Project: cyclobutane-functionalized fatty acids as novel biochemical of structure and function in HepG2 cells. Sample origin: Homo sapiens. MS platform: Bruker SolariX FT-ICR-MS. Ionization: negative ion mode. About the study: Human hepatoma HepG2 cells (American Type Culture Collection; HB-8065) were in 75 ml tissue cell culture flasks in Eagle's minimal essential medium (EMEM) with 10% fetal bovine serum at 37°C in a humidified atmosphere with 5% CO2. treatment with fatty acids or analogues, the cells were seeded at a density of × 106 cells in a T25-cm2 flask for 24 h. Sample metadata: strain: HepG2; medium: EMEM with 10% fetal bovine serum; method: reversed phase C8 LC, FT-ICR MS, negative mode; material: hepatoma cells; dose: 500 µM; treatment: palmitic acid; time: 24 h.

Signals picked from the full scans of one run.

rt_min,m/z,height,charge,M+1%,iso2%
24.78,834.508,2.1e6,-,-,-
24.78,747.502,2.0e6,1,44,10
24.78,659.453,1.9e5,-,-,-
24.81,1012.594,2.3e5,1,41,-
24.82,773.516,2.6e5,-,-,-
24.84,750.491,1.6e5,-,-,-
24.87,762.491,4.1e6,1,42,13
24.87,254.179,2.5e5,3,40,-
24.91,1677.019,1.4e5,-,-,-
24.94,788.505,2.4e6,1,50,15
24.96,951.208,1.5e5,-,-,-
24.97,913.556,7.4e5,1,42,-
24.97,685.491,2.4e5,-,-,-
24.97,645.438,2.3e5,-,-,-
25.00,295.868,5.3e5,-,-,-
25.06,713.481,5.3e5,-,-,-
25.06,1776.019,3.9e5,1,88,58
25.06,246.179,2.7e5,-,-,-
25.06,443.794,2.1e5,2,56,-
25.06,955.525,1.9e5,-,-,-
25.06,1669.052,1.6e5,-,-,-
25.08,887.542,1.6e7,1,51,17
25.08,295.868,9.2e5,3,50,-
25.08,827.543,7.8e5,-,-,-
25.08,1699.017,1.5e5,1,93,-
25.09,599.490,2.5e5,1,36,-
25.09,1425.015,1.8e5,1,107,-
25.09,1653.023,1.5e5,1,102,-
25.09,443.776,1.4e5,-,-,-
25.11,582.501,4.1e6,1,34,8
25.11,1627.005,3.6e5,1,81,61
25.11,194.176,2.4e5,3,30,-
25.14,246.179,7.1e5,-,-,-
25.14,951.617,2.0e5,-,-,-
25.17,810.509,1.9e6,1,47,15
25.17,608.516,1.9e5,1,51,-
25.17,734.354,1.6e5,-,-,-
25.18,950.615,3.2e5,-,-,-
25.18,254.851,2.2e5,-,-,-
25.18,902.560,2.1e5,-,-,-
25.18,738.444,1.7e5,-,-,-
25.18,838.531,1.4e5,-,-,-
25.20,875.542,5.2e5,1,56,18
25.20,1549.972,2.0e5,1,90,-
25.23,901.557,4.0e5,-,-,-
25.23,671.069,1.4e5,-,-,-
25.24,738.535,2.5e5,1,45,-
25.24,1441.011,2.1e5,1,91,-
25.24,255.186,2.0e5,-,-,-
25.24,1469.989,1.9e5,1,92,-
25.24,1519.999,1.7e5,1,98,-
25.24,1602.998,1.4e5,-,-,-
25.26,246.179,1.5e6,3,43,-
25.26,369.262,3.2e5,2,48,-
25.26,661.492,2.6e5,1,67,-
25.26,147.709,1.6e5,-,-,-
25.27,738.492,2.3e7,1,45,12
25.27,863.543,2.9e6,1,53,14
25.27,1477.957,9.3e5,1,80,39
25.27,369.249,2.0e5,2,49,-
25.29,246.179,1.4e6,3,46,-
25.29,1503.967,1.0e6,1,95,52
25.29,1499.956,2.0e5,1,88,-
25.29,287.868,1.4e5,3,57,-
25.29,766.495,1.4e5,-,-,-
25.29,253.514,1.4e5,3,56,-
25.30,760.496,2.6e6,1,47,-
25.30,687.507,2.0e5,-,-,-
25.30,1630.024,1.9e5,-,-,-
25.30,1427.943,1.7e5,1,114,-
25.30,806.476,1.4e5,-,-,-
25.32,254.851,7.8e5,3,47,-
25.32,1529.987,5.8e5,1,83,60
25.32,1525.977,2.7e5,1,101,-
25.32,1497.002,1.9e5,-,-,-
25.33,764.506,1.5e7,1,47,13
25.33,828.545,2.4e5,-,-,-
25.33,382.270,2.3e5,2,43,-
25.33,788.571,2.0e5,-,-,-
25.33,832.491,1.9e5,-,-,-
25.35,760.479,2.1e5,-,-,-
25.35,760.514,1.9e5,-,-,-
25.35,1655.035,1.8e5,1,68,77
25.35,1546.013,1.4e5,-,-,-
25.35,1467.029,1.4e5,-,-,-
25.38,826.540,1.6e6,-,-,-
25.38,584.516,3.4e5,1,40,-
25.38,725.318,2.2e5,-,-,-
25.39,1453.960,4.7e5,1,85,-
25.41,611.478,8.5e5,1,43,18
25.42,724.315,6.5e5,-,-,-
25.44,1066.637,7.8e5,1,58,12
25.45,238.178,5.4e5,-,-,-
25.47,1475.963,2.7e5,1,62,-
25.47,1502.974,1.9e5,-,-,-
25.48,688.478,8.2e6,1,41,10
25.48,786.511,1.5e6,1,52,15
25.48,637.493,9.6e5,1,40,16
25.48,714.472,9.4e5,-,-,-
25.48,1403.948,6.7e5,1,82,-
